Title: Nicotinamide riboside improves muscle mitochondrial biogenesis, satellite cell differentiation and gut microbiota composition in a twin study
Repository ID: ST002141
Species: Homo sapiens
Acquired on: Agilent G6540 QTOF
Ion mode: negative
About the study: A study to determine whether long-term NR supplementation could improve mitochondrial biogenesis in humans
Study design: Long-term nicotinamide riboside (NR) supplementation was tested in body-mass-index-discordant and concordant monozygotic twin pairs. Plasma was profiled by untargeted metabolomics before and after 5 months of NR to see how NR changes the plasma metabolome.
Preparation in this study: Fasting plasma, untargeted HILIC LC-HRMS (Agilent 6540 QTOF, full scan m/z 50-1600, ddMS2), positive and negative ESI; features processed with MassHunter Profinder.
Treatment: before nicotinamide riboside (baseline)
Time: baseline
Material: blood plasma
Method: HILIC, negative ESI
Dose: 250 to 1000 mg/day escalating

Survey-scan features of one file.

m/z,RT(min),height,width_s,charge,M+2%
332.998,10.01,9.5e2,15,-,-
522.994,10.02,1.0e3,6,-,-
452.998,10.02,8.1e2,4,-,-
534.997,10.04,9.2e2,23,-,-
180.974,10.04,8.1e2,11,-,-
306.999,10.05,8.6e2,10,-,-
336.994,10.05,8.5e2,7,-,-
645.002,10.05,8.3e2,14,-,-
436.999,10.06,9.2e2,13,-,-
384.992,10.07,8.4e2,17,-,-
490.999,10.08,8.6e2,5,-,-
300.993,10.10,1.0e3,9,-,-
368.989,10.10,8.6e2,11,-,-
394.993,10.11,1.1e3,2,-,-
316.991,10.11,9.6e2,3,-,-
408.991,10.11,8.3e2,10,-,-
367.001,10.11,8.2e2,5,-,-
518.997,10.12,9.8e2,9,-,-
314.989,10.12,8.8e2,18,-,-
605.000,10.12,8.1e2,19,-,-
556.997,10.12,8.1e2,21,-,-
400.993,10.13,9.3e2,15,-,-
226.994,10.13,9.0e2,15,-,-
218.990,10.15,9.2e2,11,-,-
350.991,10.17,1.2e3,26,-,-
244.986,10.17,1.1e3,8,-,-
344.991,10.17,8.8e2,6,-,-
294.986,10.17,8.6e2,9,-,-
456.995,10.17,8.1e2,5,-,-
438.996,10.19,8.8e2,20,-,-
528.998,10.20,8.1e2,6,-,-
374.991,10.22,1.1e3,34,-,-
420.999,10.22,8.5e2,12,-,-
488.995,10.22,8.3e2,28,-,-
515.003,10.22,8.3e2,8,-,-
324.993,10.23,9.4e2,61,-,-
334.993,10.23,8.8e2,13,-,-
392.989,10.23,8.5e2,21,-,-
318.990,10.24,1.1e3,6,-,-
454.997,10.24,8.3e2,8,-,-
655.001,10.25,8.9e2,8,-,-
403.001,10.25,8.7e2,6,-,-
322.995,10.26,9.2e2,43,-,-
771.007,10.26,8.9e2,12,-,-
300.993,10.27,8.5e2,4,-,-
302.992,10.27,8.3e2,12,-,-
259.000,10.27,8.2e2,23,-,-
344.985,10.28,1.0e3,9,-,-
228.993,10.28,8.8e2,6,-,-
262.993,10.28,8.3e2,7,-,-
376.993,10.28,8.2e2,9,-,-
587.002,10.29,8.8e2,4,-,-
522.998,10.30,8.7e2,17,-,-
450.993,10.30,8.5e2,7,-,-
430.998,10.31,9.8e2,8,-,-
242.988,10.32,8.6e2,9,-,-
396.993,10.33,9.8e2,37,-,-
651.001,10.33,9.6e2,33,-,-
499.002,10.33,8.3e2,9,-,-
466.997,10.33,8.2e2,26,-,-
318.982,10.34,1.0e3,6,-,-
525.003,10.34,8.9e2,6,-,-
416.996,10.34,8.3e2,20,-,-
484.995,10.36,8.9e2,5,-,-
478.995,10.37,9.4e2,6,-,-
394.993,10.38,1.1e3,9,-,-
434.995,10.38,1.1e3,7,-,-
386.993,10.38,8.3e2,7,-,-
376.991,10.39,8.3e2,4,-,-
180.973,10.41,1.0e3,9,-,-
424.992,10.42,9.3e2,7,-,-
579.007,10.43,8.1e2,6,-,-
344.980,10.43,8.0e2,5,-,-
391.002,10.44,9.5e2,5,-,-
665.001,10.45,9.2e2,10,-,-
368.992,10.45,9.1e2,18,-,-
314.991,10.45,8.6e2,11,-,-
455.000,10.46,8.6e2,12,-,-
410.991,10.46,8.5e2,10,-,-
481.002,10.46,8.3e2,10,-,-
456.993,10.48,1.1e3,16,-,-
468.998,10.48,9.5e2,6,-,-
721.001,10.48,8.0e2,20,-,-
344.984,10.49,1.2e3,18,-,-
505.000,10.50,9.3e2,12,-,-
264.994,10.50,9.0e2,12,-,-
438.993,10.51,9.7e2,6,-,-
474.998,10.51,8.8e2,32,-,-
504.993,10.51,8.5e2,13,-,-
323.000,10.51,8.1e2,5,-,-
522.994,10.52,1.0e3,7,-,-
482.999,10.52,8.7e2,14,-,-
408.991,10.53,1.1e3,32,-,-
550.996,10.53,8.9e2,10,-,-
356.991,10.54,1.0e3,9,-,-
280.987,10.54,9.1e2,5,-,-
629.001,10.54,9.0e2,10,-,-
581.002,10.54,8.4e2,10,-,-
102.976,10.55,1.2e3,19,-,-
440.993,10.56,8.5e2,19,-,-
587.000,10.56,8.2e2,26,-,-
154.974,10.57,9.0e2,24,-,-
406.995,10.57,8.9e2,44,-,-
715.010,10.57,8.2e2,4,-,-
500.989,10.58,8.7e2,10,-,-
259.002,10.59,1.0e3,6,-,-
500.997,10.59,1.0e3,7,-,-
307.000,10.61,1.2e3,7,-,-
426.987,10.61,8.7e2,12,-,-
388.992,10.62,9.5e2,7,-,-
180.989,10.62,8.9e2,18,-,-
296.997,10.62,8.8e2,15,-,-
434.994,10.62,8.4e2,14,-,-
180.974,10.63,1.0e3,18,-,-
502.995,10.63,9.1e2,8,-,-
487.001,10.64,8.7e2,4,-,-
424.993,10.64,8.5e2,6,-,-
432.993,10.70,8.1e2,13,-,-
334.992,10.71,9.2e2,7,-,-
300.994,10.73,9.2e2,15,-,-
250.996,10.73,8.5e2,13,-,-
338.992,10.73,8.2e2,6,-,-
396.998,10.73,8.0e2,7,-,-
556.994,10.76,8.6e2,4,-,-
336.994,10.76,8.5e2,7,-,-
378.997,10.78,8.3e2,4,-,-
679.006,10.78,8.1e2,7,-,-
406.998,10.78,8.1e2,4,-,-
468.999,10.80,9.6e2,3,-,-
430.998,10.80,8.0e2,12,-,-
580.992,10.81,8.7e2,10,-,-
394.986,10.81,8.7e2,4,-,-
402.996,10.81,8.4e2,8,-,-
258.999,10.82,9.0e2,2,-,-
312.993,10.83,9.6e2,5,-,-
306.999,10.83,8.6e2,11,-,-
226.994,10.83,8.5e2,15,-,-
119.036,10.84,1.2e3,16,-,-
581.000,10.85,1.2e3,7,-,-
659.000,10.85,8.6e2,7,-,-
368.992,10.86,9.9e2,12,-,-
733.004,10.86,9.1e2,13,-,-
474.996,10.86,9.1e2,7,-,-
682.996,10.86,8.4e2,7,-,-
755.000,10.86,8.0e2,9,-,-
336.991,10.87,1.1e3,7,-,-
236.980,10.87,9.6e2,23,-,-
631.005,10.87,8.8e2,10,-,-
228.991,10.87,8.2e2,12,-,-
344.984,10.88,1.2e3,9,-,-
556.990,10.88,8.2e2,4,-,-
621.001,10.89,9.5e2,11,-,-
281.002,10.89,9.2e2,7,-,-
508.990,10.89,9.0e2,7,-,-
446.992,10.89,8.5e2,11,-,-
538.992,10.90,1.1e3,20,-,-
666.995,10.90,9.3e2,6,-,-
644.996,10.90,9.1e2,12,-,-
550.998,10.90,8.9e2,11,-,-
360.990,10.90,8.6e2,20,-,-
460.991,10.90,8.1e2,12,-,-
330.985,10.91,1.1e3,5,-,-
654.997,10.91,1.0e3,13,-,-
481.001,10.91,8.2e2,4,-,-
779.012,10.91,8.1e2,15,-,-
528.994,10.92,1.0e3,13,-,-
394.984,10.92,1.0e3,8,-,-
500.999,10.92,9.7e2,12,-,-
687.012,10.92,8.8e2,4,-,-
590.999,10.93,1.1e3,18,-,-
278.990,10.93,9.7e2,20,-,-
482.997,10.93,8.7e2,6,-,-
484.999,10.93,8.3e2,6,-,-
294.988,10.94,1.2e3,6,-,-
488.995,10.95,1.0e3,21,-,-
348.996,10.95,1.0e3,10,-,-
679.002,10.95,9.9e2,17,-,-
540.991,10.95,9.2e2,12,-,-
588.991,10.95,8.9e2,4,-,-
833.007,10.95,8.3e2,12,-,-
338.996,10.96,1.2e3,7,-,-
649.003,10.96,1.1e3,11,-,-
558.998,10.96,1.1e3,5,-,-
372.991,10.96,9.9e2,4,-,-
352.994,10.96,8.2e2,6,-,-
468.991,10.97,1.2e3,10,-,-
517.001,10.97,1.1e3,17,-,-
370.995,10.97,1.0e3,4,-,-
710.998,10.97,1.0e3,15,-,-
422.998,10.97,1.0e3,17,-,-
695.004,10.97,9.9e2,15,-,-
304.995,10.97,8.7e2,11,-,-
417.000,10.97,8.6e2,7,-,-
779.003,10.97,8.6e2,20,-,-
1029.018,10.97,8.0e2,4,-,-
696.999,10.98,1.0e3,9,-,-
719.000,10.98,9.4e2,24,-,-
242.989,10.98,9.0e2,4,-,-
706.994,10.98,8.4e2,8,-,-
368.988,10.99,1.2e3,10,-,-
228.991,10.99,1.2e3,26,-,-
529.000,10.99,1.2e3,4,-,-
622.997,10.99,1.0e3,19,-,-
518.998,10.99,1.0e3,18,-,-
773.007,10.99,9.6e2,17,-,-
686.998,10.99,8.5e2,6,-,-
280.989,10.99,8.2e2,10,-,-
523.000,11.00,1.3e3,10,-,-
494.993,11.00,1.2e3,9,-,-
594.993,11.00,1.2e3,9,-,-
448.996,11.00,1.1e3,21,-,-
635.005,11.00,1.0e3,6,-,-
492.995,11.00,9.6e2,20,-,-
731.008,11.00,9.5e2,8,-,-
554.996,11.00,9.5e2,4,-,-
403.000,11.00,8.5e2,5,-,-
656.999,11.01,1.2e3,21,-,-
689.002,11.01,1.2e3,37,-,-
665.003,11.01,1.1e3,11,-,-
785.001,11.01,9.6e2,18,-,-
546.998,11.01,9.5e2,16,-,-
939.016,11.01,8.6e2,12,-,-
795.010,11.01,8.4e2,9,-,-
963.006,11.01,8.0e2,12,-,-
753.002,11.02,1.1e3,24,-,-
382.998,11.02,1.1e3,16,-,-
602.994,11.02,1.0e3,10,-,-
933.009,11.02,9.0e2,32,-,-
650.994,11.02,8.6e2,15,-,-
224.998,11.02,8.4e2,11,-,-
843.007,11.02,8.2e2,35,-,-
418.995,11.03,1.2e3,15,-,-
755.004,11.03,1.1e3,15,-,-
570.997,11.03,1.0e3,13,-,-
582.996,11.03,9.9e2,23,-,-
286.991,11.03,9.3e2,8,-,-
684.997,11.03,9.3e2,4,-,-
569.000,11.03,8.9e2,17,-,-
855.009,11.03,8.9e2,12,-,-
168.991,11.03,8.3e2,23,-,-
506.996,11.04,1.2e3,18,-,-
342.992,11.04,1.2e3,13,-,-
745.002,11.04,1.1e3,14,-,-
259.002,11.04,1.1e3,7,-,-
380.993,11.04,1.1e3,12,-,-
673.003,11.04,1.0e3,10,-,-
416.996,11.04,1.0e3,13,-,-
701.002,11.04,1.0e3,17,-,-
354.994,11.04,9.5e2,10,-,-
1033.008,11.04,8.8e2,14,-,-
781.002,11.04,8.5e2,9,-,-
1029.010,11.04,8.2e2,6,-,-
336.992,11.05,1.2e3,5,-,-
901.006,11.05,9.8e2,79,-,-
252.990,11.05,9.6e2,7,-,-
402.992,11.05,8.9e2,5,-,-
895.001,11.05,8.9e2,16,-,-
911.009,11.05,8.3e2,19,-,-
651.004,11.06,1.3e3,9,-,-
462.995,11.06,1.3e3,17,-,-
486.995,11.06,1.2e3,16,-,-
555.001,11.06,1.2e3,19,-,-
615.000,11.06,1.1e3,4,-,-
494.998,11.06,1.0e3,6,-,-
608.995,11.06,9.9e2,8,-,-
863.005,11.06,9.6e2,6,-,-
707.005,11.06,9.4e2,15,-,-
669.008,11.06,9.1e2,6,-,-
847.006,11.06,8.7e2,42,-,-
960.999,11.06,8.5e2,9,-,-
977.007,11.06,8.3e2,32,-,-
556.999,11.07,1.2e3,28,-,-
619.007,11.07,1.2e3,12,-,-
630.998,11.07,1.1e3,15,-,-
405.000,11.07,1.1e3,9,-,-
766.998,11.07,1.0e3,12,-,-
811.006,11.07,9.9e2,20,-,-
362.993,11.07,9.6e2,14,-,-
803.007,11.07,9.4e2,18,-,-
831.002,11.07,9.3e2,20,-,-
298.993,11.07,9.0e2,17,-,-
566.992,11.07,9.0e2,4,-,-
861.007,11.07,8.3e2,25,-,-
334.991,11.08,1.2e3,24,-,-
322.997,11.08,1.2e3,6,-,-
242.989,11.08,1.2e3,13,-,-
620.995,11.08,1.1e3,14,-,-
807.005,11.08,1.1e3,67,-,-
725.004,11.08,1.1e3,23,-,-
565.000,11.08,1.0e3,23,-,-
795.002,11.08,9.1e2,31,-,-
1033.988,11.08,8.6e2,6,1,-
867.005,11.08,8.5e2,17,-,-
871.009,11.08,8.2e2,7,-,-
644.993,11.09,1.1e3,11,-,-
599.001,11.09,1.1e3,17,-,-
500.996,11.09,1.1e3,20,-,-
642.998,11.09,1.0e3,27,-,-
290.989,11.09,1.0e3,9,-,-
767.009,11.09,9.3e2,9,-,-
312.994,11.09,9.1e2,9,-,-
292.991,11.09,8.9e2,4,-,-
580.995,11.10,1.2e3,12,-,-
675.001,11.10,1.1e3,37,1,101
378.998,11.10,1.1e3,18,-,-
288.997,11.10,1.0e3,10,-,-
574.999,11.10,9.1e2,17,-,-
528.995,11.11,1.2e3,7,-,-
428.993,11.11,1.2e3,9,-,-
751.003,11.11,1.1e3,13,-,-
274.992,11.11,1.1e3,23,-,-
569.004,11.11,1.1e3,11,-,-
561.000,11.12,1.3e3,67,-,-
813.007,11.12,1.1e3,29,-,-
685.003,11.12,9.8e2,18,-,-
845.001,11.12,9.2e2,18,-,-
272.995,11.12,9.2e2,4,-,-
769.006,11.12,9.1e2,17,-,-
971.007,11.12,8.9e2,37,-,-
657.005,11.12,8.3e2,5,-,-
666.998,11.13,1.2e3,42,-,-
424.994,11.13,1.2e3,18,-,-
258.999,11.13,1.2e3,6,-,-
765.003,11.13,1.2e3,55,-,-
633.000,11.13,1.2e3,46,-,-
558.995,11.13,1.2e3,12,-,-
502.998,11.13,1.1e3,12,-,-
552.997,11.13,1.1e3,26,-,-
741.002,11.13,1.1e3,32,-,-
697.006,11.13,9.4e2,9,-,-
283.000,11.13,8.9e2,18,-,-
851.003,11.13,8.5e2,26,-,-
823.006,11.13,8.4e2,28,-,-
226.992,11.13,8.4e2,4,-,-
784.991,11.13,8.2e2,3,-,-
330.991,11.13,8.0e2,10,-,-
366.993,11.14,1.2e3,24,-,-
743.004,11.14,1.1e3,52,-,-
893.008,11.14,1.0e3,26,-,-
618.998,11.14,1.0e3,14,-,-
873.006,11.14,9.6e2,21,-,-
965.009,11.14,8.4e2,26,-,-
256.989,11.15,1.2e3,6,-,-
730.999,11.15,1.1e3,11,-,-
342.992,11.15,1.0e3,5,-,-
346.991,11.15,9.7e2,4,-,-
652.998,11.15,9.7e2,26,-,-
979.008,11.15,9.2e2,54,-,-
791.004,11.15,9.0e2,20,-,-
805.001,11.15,8.6e2,18,-,-
905.002,11.15,8.5e2,4,-,-
332.996,11.16,1.1e3,17,-,-
783.008,11.16,1.1e3,28,-,-
246.983,11.16,1.1e3,17,-,-
266.990,11.16,1.0e3,12,-,-
678.996,11.16,1.0e3,6,-,-
715.004,11.16,1.0e3,28,-,-
939.007,11.16,8.7e2,46,-,-
877.005,11.16,8.0e2,10,-,-
482.997,11.17,1.2e3,15,-,-
468.995,11.17,1.2e3,24,-,-
474.997,11.17,1.1e3,15,-,-
829.009,11.17,9.0e2,18,-,-
956.991,11.17,8.7e2,5,-,-
959.007,11.17,8.4e2,37,-,-
935.008,11.17,8.3e2,17,-,-
615.003,11.18,1.3e3,9,-,-
687.002,11.18,1.2e3,19,-,-
368.993,11.18,1.2e3,13,-,-
465.000,11.18,1.2e3,35,-,-
641.006,11.18,1.1e3,6,-,-
727.004,11.18,1.1e3,20,-,-
448.997,11.18,1.1e3,9,-,-
538.993,11.18,1.1e3,15,-,-
424.991,11.18,9.8e2,10,-,-
787.005,11.18,9.7e2,43,-,-
609.003,11.18,9.6e2,10,-,-
883.008,11.18,9.6e2,48,-,-
456.995,11.19,1.3e3,22,-,-
594.999,11.19,1.2e3,10,-,-
496.997,11.19,1.2e3,25,-,-
771.002,11.19,1.1e3,24,-,-
302.989,11.19,1.0e3,15,-,-
841.006,11.19,1.0e3,37,-,-
879.008,11.19,8.5e2,49,-,-
470.998,11.20,1.3e3,21,-,-
486.993,11.20,1.1e3,4,-,-
857.007,11.20,9.6e2,21,-,-
328.997,11.20,9.1e2,18,-,-
835.005,11.20,9.0e2,15,-,-
656.995,11.20,8.9e2,10,-,-
953.010,11.20,8.3e2,25,-,-
838.999,11.20,8.2e2,24,-,-
388.995,11.21,1.3e3,23,-,-
582.994,11.21,1.3e3,7,-,-
683.002,11.21,1.2e3,24,-,-
819.005,11.21,1.1e3,36,-,-
634.992,11.21,1.1e3,5,-,-
669.000,11.21,1.1e3,11,-,-
671.004,11.21,1.1e3,27,-,-
